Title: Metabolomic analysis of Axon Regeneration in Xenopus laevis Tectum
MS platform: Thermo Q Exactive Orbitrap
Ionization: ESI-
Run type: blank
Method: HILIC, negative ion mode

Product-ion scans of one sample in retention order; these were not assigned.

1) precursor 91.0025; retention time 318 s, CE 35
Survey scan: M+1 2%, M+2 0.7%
-----
54.7640 (388);
62.2793 (409);
73.6265 (355);
77.5700 (384);
80.2048 (347);
80.3464 (398);
81.0331 (439);
81.0509 (535);
87.7215 (999);
87.7239 (718)
-----

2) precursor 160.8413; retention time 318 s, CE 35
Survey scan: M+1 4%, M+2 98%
-----
54.9152 (17);
62.0466 (20);
91.8757 (49);
92.9268 (25);
94.1292 (17);
131.1272 (22);
160.8412 (999)
-----

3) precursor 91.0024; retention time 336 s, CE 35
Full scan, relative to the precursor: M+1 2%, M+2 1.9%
-----
54.0469 (763);
57.1089 (714);
58.7249 (749);
68.2577 (927);
76.0258 (999)
-----

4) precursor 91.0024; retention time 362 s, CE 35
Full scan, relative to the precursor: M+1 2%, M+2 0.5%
-----
50.9123 (510);
52.4082 (500);
54.9631 (575);
57.2306 (600);
60.8346 (548);
70.4537 (519);
76.8541 (525);
79.3620 (581);
87.7316 (999)
-----

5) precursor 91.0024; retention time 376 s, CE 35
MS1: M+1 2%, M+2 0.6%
-----
54.9865 (572);
62.0152 (707);
62.0343 (740);
81.0244 (999)
-----

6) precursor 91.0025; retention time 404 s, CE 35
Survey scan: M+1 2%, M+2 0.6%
-----
55.8525 (426);
59.2585 (367);
59.4929 (376);
60.5372 (332);
61.8839 (315);
73.0024 (391);
87.7243 (885);
87.7268 (999);
87.7294 (384);
87.7672 (416)
-----

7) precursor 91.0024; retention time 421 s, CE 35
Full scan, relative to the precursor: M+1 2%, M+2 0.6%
-----
50.6902 (604);
52.0114 (609);
52.6267 (613);
58.7290 (618);
60.0102 (580);
62.0482 (714);
63.6673 (727);
65.3706 (672);
68.3715 (714);
80.3940 (771);
85.1960 (816);
87.7314 (999)
-----

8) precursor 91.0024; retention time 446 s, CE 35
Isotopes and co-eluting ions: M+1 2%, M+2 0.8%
-----
52.0321 (747);
69.9964 (999);
70.0412 (810);
83.0145 (954)
-----

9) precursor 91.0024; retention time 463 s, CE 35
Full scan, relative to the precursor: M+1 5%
-----
62.0230 (999);
62.0380 (748);
62.0412 (778);
65.0226 (758)
-----

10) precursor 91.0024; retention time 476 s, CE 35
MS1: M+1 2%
-----
50.3364 (451);
53.1027 (473);
54.9518 (512);
58.3309 (459);
63.7991 (512);
70.5835 (468);
70.5854 (509);
70.5922 (501);
73.6185 (409);
74.8235 (474);
75.4771 (495);
76.1369 (676);
81.0489 (545);
86.0499 (523);
87.7255 (999);
87.7296 (484)
-----

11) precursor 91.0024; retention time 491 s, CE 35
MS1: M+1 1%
-----
52.7392 (478);
52.8718 (504);
56.1310 (582);
58.8962 (511);
62.1526 (479);
65.0141 (589);
67.0451 (561);
70.5426 (645);
71.5017 (561);
80.2327 (764);
87.7314 (999)
-----

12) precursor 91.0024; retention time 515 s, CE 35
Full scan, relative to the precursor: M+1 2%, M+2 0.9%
-----
50.9692 (777);
56.9161 (945);
67.0210 (978);
81.0746 (998);
85.9217 (999)
-----

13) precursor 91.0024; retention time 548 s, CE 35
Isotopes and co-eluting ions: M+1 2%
-----
54.9700 (999);
61.0058 (947);
62.0357 (883);
62.0431 (884);
83.9808 (949)
-----

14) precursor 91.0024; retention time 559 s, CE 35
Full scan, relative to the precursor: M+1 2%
-----
50.0602 (795);
54.9800 (999);
60.0148 (835);
67.0658 (874)
-----

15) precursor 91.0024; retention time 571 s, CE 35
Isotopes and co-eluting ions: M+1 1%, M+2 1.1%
-----
53.9941 (708);
62.9619 (779);
79.8840 (808);
88.0573 (999)
-----

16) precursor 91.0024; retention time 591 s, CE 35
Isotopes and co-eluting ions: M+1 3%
-----
52.7778 (309);
54.1773 (310);
65.3633 (317);
66.1700 (371);
70.6803 (313);
78.4266 (313);
81.9308 (354);
87.7250 (607);
87.7276 (999)
-----

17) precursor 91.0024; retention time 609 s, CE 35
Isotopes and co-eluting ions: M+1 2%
-----
50.1377 (350);
51.2052 (348);
54.8734 (394);
55.4746 (377);
57.9595 (422);
62.0369 (646);
63.7807 (443);
64.6365 (388);
69.4490 (359);
69.6269 (420);
69.8996 (402);
70.5001 (398);
70.6745 (493);
70.8112 (478);
74.8532 (403);
83.1673 (607);
87.7265 (644);
87.7309 (999)
-----

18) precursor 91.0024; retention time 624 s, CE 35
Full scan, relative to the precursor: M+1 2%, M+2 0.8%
-----
50.3046 (518);
51.1420 (595);
51.2617 (546);
51.4593 (664);
54.1681 (559);
60.2321 (606);
77.1693 (668);
82.3414 (690);
87.1461 (655);
87.7254 (999);
87.7322 (936)
-----

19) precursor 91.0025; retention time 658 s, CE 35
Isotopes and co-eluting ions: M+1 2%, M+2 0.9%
-----
62.0474 (999);
62.0570 (955);
73.0513 (948);
81.9074 (911)
-----

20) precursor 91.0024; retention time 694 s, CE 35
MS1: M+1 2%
-----
54.9534 (884);
60.0782 (874);
62.0215 (902);
62.0231 (999);
79.9273 (888)
-----

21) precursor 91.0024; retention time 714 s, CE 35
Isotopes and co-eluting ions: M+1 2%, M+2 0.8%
-----
62.0106 (278);
63.2224 (284);
70.5589 (310);
70.5825 (298);
81.0542 (303);
87.7222 (999)
-----

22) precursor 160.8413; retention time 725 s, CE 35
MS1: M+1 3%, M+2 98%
-----
50.0538 (77);
54.9486 (111);
54.9499 (119);
132.9116 (113);
134.0914 (92);
160.8411 (999)
-----

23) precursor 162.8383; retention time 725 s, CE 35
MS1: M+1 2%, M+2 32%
-----
87.7239 (13);
91.8753 (8);
162.8383 (999)
-----

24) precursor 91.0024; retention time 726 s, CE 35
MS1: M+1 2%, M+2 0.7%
-----
56.2230 (391);
56.4686 (408);
58.8476 (326);
62.0202 (428);
68.4173 (424);
68.8614 (439);
70.5811 (454);
71.6324 (444);
73.3329 (409);
76.0977 (407);
87.7228 (605);
87.7258 (999)
-----

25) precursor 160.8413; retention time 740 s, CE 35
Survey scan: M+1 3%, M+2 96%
-----
51.9460 (49);
54.9456 (45);
62.0113 (49);
62.0287 (57);
91.8752 (73);
93.9734 (50);
93.9940 (46);
131.0935 (45);
160.8412 (999)
-----

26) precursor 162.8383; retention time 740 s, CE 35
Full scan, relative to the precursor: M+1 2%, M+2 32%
-----
74.9365 (269);
81.0072 (364);
91.8760 (533);
98.1055 (364);
110.0669 (320);
112.9835 (359);
120.1490 (328);
156.1974 (371);
162.8382 (999)
-----

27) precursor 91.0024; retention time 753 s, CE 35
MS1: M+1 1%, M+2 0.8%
-----
56.2849 (299);
62.7318 (371);
71.6692 (278);
83.1473 (363);
87.3442 (387);
87.7282 (999);
87.7309 (562)
-----

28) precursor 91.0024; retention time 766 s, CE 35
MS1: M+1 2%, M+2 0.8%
-----
58.2990 (607);
61.7724 (600);
62.0461 (578);
66.5406 (589);
67.1093 (610);
77.8497 (743);
87.7194 (798);
87.7236 (999)
-----

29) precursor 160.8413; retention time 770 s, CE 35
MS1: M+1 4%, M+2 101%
-----
56.9067 (5);
61.8999 (6);
70.0917 (6);
93.9606 (6);
110.0725 (6);
110.1096 (6);
130.9218 (7);
139.1214 (7);
160.8412 (999)
-----

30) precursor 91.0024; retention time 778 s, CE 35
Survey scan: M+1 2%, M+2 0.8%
-----
53.7416 (356);
53.8335 (331);
54.1985 (362);
54.9605 (472);
55.6032 (346);
62.0463 (352);
64.8120 (322);
68.3201 (338);
77.4745 (364);
83.2329 (382);
85.0559 (442);
87.7243 (999);
87.7295 (429)
-----

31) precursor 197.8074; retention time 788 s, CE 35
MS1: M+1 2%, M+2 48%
-----
58.9151 (31);
91.8764 (44);
145.1856 (36);
160.8412 (355);
162.8382 (999);
191.8429 (35);
197.8074 (598)
-----

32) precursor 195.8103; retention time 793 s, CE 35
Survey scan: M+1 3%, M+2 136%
-----
91.8764 (67);
131.1435 (32);
158.8815 (31);
160.8412 (999);
195.8104 (602)
-----

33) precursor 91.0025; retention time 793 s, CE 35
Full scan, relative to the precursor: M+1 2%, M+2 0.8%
-----
54.9264 (427);
54.9586 (428);
60.3411 (415);
64.4770 (417);
65.6116 (352);
70.4992 (363);
72.5864 (378);
73.1459 (428);
74.3876 (363);
87.7237 (999);
88.8503 (486)
-----

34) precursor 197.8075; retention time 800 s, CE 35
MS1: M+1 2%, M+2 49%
-----
51.0046 (55);
58.0612 (69);
65.0081 (61);
87.9749 (60);
91.8760 (123);
160.8414 (391);
162.8382 (999);
197.8074 (696)
-----

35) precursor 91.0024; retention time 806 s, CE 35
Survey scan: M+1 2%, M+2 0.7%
-----
54.4199 (613);
63.2432 (661);
67.5060 (726);
68.9922 (667);
74.8664 (656);
78.9108 (611);
85.1355 (688);
87.7213 (999);
87.7307 (845)
-----

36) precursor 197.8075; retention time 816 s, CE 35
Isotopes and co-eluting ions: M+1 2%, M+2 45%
-----
160.8412 (352);
162.8382 (999);
197.8074 (584)
-----

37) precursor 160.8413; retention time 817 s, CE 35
-----
62.0058 (30);
98.9035 (37);
116.9362 (36);
160.8412 (999)
-----

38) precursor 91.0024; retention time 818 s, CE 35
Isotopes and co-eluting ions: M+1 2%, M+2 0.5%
-----
61.9762 (779);
62.0328 (804);
62.0345 (957);
82.0626 (999)
-----

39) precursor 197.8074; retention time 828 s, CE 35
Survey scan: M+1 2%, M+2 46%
-----
160.8413 (250);
162.8383 (809);
197.8074 (999)
-----

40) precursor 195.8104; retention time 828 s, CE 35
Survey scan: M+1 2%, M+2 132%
-----
52.9032 (61);
88.0074 (82);
91.8762 (153);
93.9804 (90);
93.9978 (75);
106.8730 (71);
160.8412 (999);
195.8103 (618)
-----

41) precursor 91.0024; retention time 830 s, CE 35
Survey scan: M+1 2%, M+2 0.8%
-----
51.7572 (417);
54.8867 (469);
54.9554 (451);
54.9894 (424);
61.9734 (474);
76.5903 (500);
80.6648 (633);
87.7248 (694);
87.7276 (999)
-----

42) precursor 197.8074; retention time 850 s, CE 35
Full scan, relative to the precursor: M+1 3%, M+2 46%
-----
91.8763 (119);
106.0245 (61);
110.0791 (80);
111.9156 (62);
145.9272 (63);
159.0809 (61);
160.8414 (326);
162.8382 (999);
197.8073 (924)
-----

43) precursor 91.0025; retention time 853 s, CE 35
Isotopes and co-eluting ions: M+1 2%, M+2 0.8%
-----
56.2902 (343);
62.0442 (354);
66.4974 (358);
70.6556 (335);
80.1790 (363);
87.7177 (359);
87.7201 (999)
-----

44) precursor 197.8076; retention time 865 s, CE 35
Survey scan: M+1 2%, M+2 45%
-----
56.8934 (37);
64.0739 (42);
91.8751 (83);
160.8414 (318);
162.8383 (999);
197.8074 (753)
-----

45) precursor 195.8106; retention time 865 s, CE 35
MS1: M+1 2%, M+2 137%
-----
160.8412 (999);
195.8105 (550)
-----

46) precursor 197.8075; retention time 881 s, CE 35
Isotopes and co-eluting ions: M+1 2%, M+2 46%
-----
160.8413 (402);
162.8383 (999);
197.8074 (661)
-----

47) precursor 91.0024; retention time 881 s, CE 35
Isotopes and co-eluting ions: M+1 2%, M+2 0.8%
-----
50.1738 (352);
51.0539 (328);
51.6459 (314);
52.0235 (320);
55.2442 (338);
59.6309 (350);
67.7034 (393);
68.5215 (400);
75.3497 (354);
87.7252 (926);
87.7278 (999)
-----

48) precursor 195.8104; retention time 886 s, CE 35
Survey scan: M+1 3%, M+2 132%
-----
160.8412 (999);
195.8104 (281)
-----

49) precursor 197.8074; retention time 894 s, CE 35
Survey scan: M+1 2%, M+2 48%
-----
160.8412 (362);
162.8383 (999);
197.8074 (622)
-----

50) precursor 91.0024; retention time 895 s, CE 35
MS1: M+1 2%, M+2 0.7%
-----
54.9117 (704);
54.9465 (831);
57.9085 (726);
62.0310 (728);
81.0243 (999)
-----

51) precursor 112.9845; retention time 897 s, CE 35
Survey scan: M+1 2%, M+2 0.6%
-----
54.9419 (36);
63.9293 (37);
68.9944 (999);
110.0996 (46);
112.9845 (79)
-----
